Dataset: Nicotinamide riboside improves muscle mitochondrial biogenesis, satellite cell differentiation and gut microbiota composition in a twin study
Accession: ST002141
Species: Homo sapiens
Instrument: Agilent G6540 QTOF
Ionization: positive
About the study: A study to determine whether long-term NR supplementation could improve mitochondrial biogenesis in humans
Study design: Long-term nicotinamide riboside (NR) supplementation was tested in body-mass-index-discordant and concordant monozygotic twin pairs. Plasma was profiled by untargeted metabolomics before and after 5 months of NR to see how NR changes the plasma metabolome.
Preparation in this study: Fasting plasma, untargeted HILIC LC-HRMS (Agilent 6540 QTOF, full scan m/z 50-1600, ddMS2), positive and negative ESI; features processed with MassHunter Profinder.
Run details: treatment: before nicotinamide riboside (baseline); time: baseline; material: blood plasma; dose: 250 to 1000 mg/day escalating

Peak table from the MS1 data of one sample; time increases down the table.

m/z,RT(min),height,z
136.931,9.34,4.3e2,-
235.000,9.35,7.2e2,-
322.283,9.35,3.7e2,-
482.405,9.37,9.5e2,-
112.040,9.37,6.7e2,-
658.509,9.37,4.1e2,-
145.985,9.38,5.3e2,-
103.050,9.38,4.1e2,-
157.170,9.38,3.9e2,-
208.132,9.39,6.7e2,-
435.322,9.41,1.1e3,-
452.395,9.41,6.9e2,1
428.338,9.41,5.4e2,-
239.147,9.41,4.4e2,-
350.324,9.42,6.3e2,-
358.368,9.42,5.3e2,-
212.145,9.42,5.0e2,-
111.056,9.42,4.9e2,-
229.199,9.42,4.4e2,-
227.175,9.43,5.0e2,-
312.359,9.43,4.5e2,-
149.023,9.44,1.2e3,-
193.143,9.44,7.2e2,-
137.070,9.44,4.4e2,-
322.287,9.45,4.9e2,-
147.983,9.46,4.0e2,-
165.109,9.47,4.2e2,-
279.158,9.48,6.3e2,-
123.055,9.48,4.8e2,-
235.093,9.49,5.3e2,-
218.980,9.50,5.3e2,-
229.198,9.50,4.8e2,-
90.935,9.51,4.0e2,-
483.406,9.51,3.8e2,-
237.231,9.52,7.5e2,-
129.102,9.53,5.7e2,-
395.167,9.53,4.1e2,-
193.143,9.54,7.2e2,-
235.090,9.54,5.1e2,-
178.123,9.54,4.5e2,-
272.234,9.54,4.5e2,-
284.293,9.55,4.8e2,-
218.984,9.56,7.5e2,-
150.112,9.56,5.2e2,-
395.358,9.56,4.6e2,-
664.453,9.57,6.3e2,-
340.351,9.57,6.0e2,-
393.291,9.57,4.1e2,-
242.223,9.57,3.8e2,-
208.133,9.58,9.4e2,-
614.484,9.58,6.2e2,-
145.076,9.58,5.8e2,-
226.181,9.58,5.7e2,-
540.447,9.58,4.9e2,-
157.135,9.58,3.9e2,-
384.401,9.59,8.0e2,-
358.368,9.59,4.9e2,-
222.113,9.60,9.6e2,-
227.173,9.60,6.1e2,-
350.329,9.60,5.5e2,-
226.160,9.60,5.3e2,-
239.082,9.60,4.6e2,-
172.956,9.61,6.7e2,-
225.133,9.62,7.1e2,-
84.959,9.62,3.9e2,-
537.535,9.63,8.0e2,-
336.324,9.64,8.3e2,-
132.101,9.65,9.9e2,-
137.070,9.65,4.8e2,-
134.071,9.66,3.9e2,-
284.294,9.67,6.5e2,-
227.154,9.67,5.1e2,-
708.510,9.70,5.9e2,-
161.070,9.70,4.0e2,-
512.416,9.70,4.0e2,-
199.130,9.71,6.3e2,-
166.122,9.71,6.0e2,-
584.473,9.72,4.0e2,-
437.345,9.73,1.1e3,-
239.079,9.73,5.5e2,-
214.252,9.74,4.6e2,-
340.351,9.74,4.1e2,-
157.132,9.74,3.8e2,-
112.039,9.75,5.7e2,-
322.286,9.75,5.2e2,-
244.191,9.76,9.3e2,-
143.118,9.76,5.5e2,-
109.076,9.77,1.2e3,-
675.674,9.77,5.2e2,-
229.199,9.79,5.9e2,-
199.133,9.80,6.5e2,-
227.175,9.81,5.9e2,-
350.326,9.82,6.8e2,-
139.049,9.83,5.3e2,-
325.200,9.83,4.5e2,-
157.170,9.83,4.3e2,-
103.050,9.84,6.0e2,-
237.171,9.84,4.4e2,-
243.286,9.84,4.0e2,-
193.930,9.85,4.3e2,-
171.149,9.86,4.3e2,-
182.985,9.88,1.4e3,-
225.129,9.88,5.7e2,-
112.039,9.88,5.4e2,-
496.420,9.89,5.2e2,-
422.328,9.89,4.0e2,-
537.536,9.90,6.0e2,-
229.200,9.90,5.5e2,-
261.934,9.90,3.8e2,-
196.125,9.90,3.8e2,-
537.532,9.91,5.2e2,-
195.184,9.91,4.9e2,-
419.316,9.91,4.8e2,-
413.267,9.91,3.9e2,-
382.378,9.92,8.4e2,-
408.368,9.92,5.9e2,-
123.055,9.92,4.7e2,-
125.070,9.93,5.1e2,-
316.320,9.93,4.5e2,-
210.160,9.93,4.2e2,-
340.348,9.95,4.7e2,-
162.125,9.95,3.8e2,-
512.415,9.96,5.4e2,-
358.366,9.96,4.4e2,-
208.135,9.97,5.2e2,-
218.984,9.97,5.1e2,-
295.209,9.97,4.5e2,-
203.063,9.97,3.8e2,-
239.146,9.99,6.4e2,-
279.160,9.99,6.0e2,-
145.076,9.99,5.6e2,-
212.147,10.00,5.9e2,-
393.291,10.00,4.7e2,-
225.135,10.01,5.6e2,-
380.338,10.01,4.6e2,-
281.195,10.01,3.8e2,-
195.187,10.02,5.6e2,-
424.363,10.02,4.9e2,-
540.445,10.02,4.3e2,-
119.089,10.03,1.2e3,-
196.155,10.03,4.8e2,-
157.169,10.04,6.1e2,-
279.163,10.04,4.8e2,-
538.537,10.04,4.4e2,-
123.085,10.05,5.6e2,-
413.264,10.05,4.8e2,-
89.060,10.05,3.9e2,-
709.516,10.05,3.7e2,-
149.023,10.06,1.1e3,-
143.117,10.06,5.8e2,-
340.354,10.07,5.0e2,-
277.199,10.07,4.5e2,-
382.380,10.08,9.2e2,-
244.189,10.08,6.9e2,-
272.231,10.08,5.0e2,-
336.325,10.09,7.5e2,-
111.055,10.09,6.4e2,-
193.143,10.10,1.1e3,-
394.356,10.12,5.5e2,-
395.167,10.12,4.3e2,-
203.064,10.12,4.1e2,-
143.119,10.13,6.8e2,-
145.985,10.13,5.8e2,-
309.228,10.13,5.3e2,-
157.133,10.13,4.3e2,-
158.154,10.14,1.1e3,-
124.039,10.14,5.7e2,-
243.288,10.14,4.7e2,-
132.104,10.15,6.7e2,-
279.157,10.15,4.8e2,-
322.284,10.16,4.1e2,-
177.957,10.17,4.8e2,-
225.131,10.18,8.6e2,-
251.186,10.19,7.9e2,-
393.289,10.20,4.9e2,-
114.065,10.20,4.3e2,-
235.000,10.20,4.3e2,-
137.071,10.21,5.5e2,-
203.064,10.21,4.5e2,-
110.059,10.21,3.8e2,-
199.130,10.22,6.2e2,-
325.202,10.22,4.9e2,-
114.091,10.22,3.9e2,-
222.113,10.24,1.1e3,-
193.142,10.25,1.1e3,-
129.101,10.26,7.4e2,-
103.051,10.26,7.2e2,-
428.341,10.26,4.9e2,-
147.055,10.27,3.9e2,-
105.954,10.28,1.4e3,-
237.232,10.28,6.6e2,-
279.161,10.28,4.8e2,-
239.081,10.29,4.7e2,-
166.122,10.30,6.4e2,-
112.039,10.30,5.0e2,-
114.064,10.32,4.8e2,-
114.091,10.32,3.9e2,-
225.131,10.33,7.4e2,-
127.085,10.33,4.3e2,-
152.118,10.34,1.3e3,-
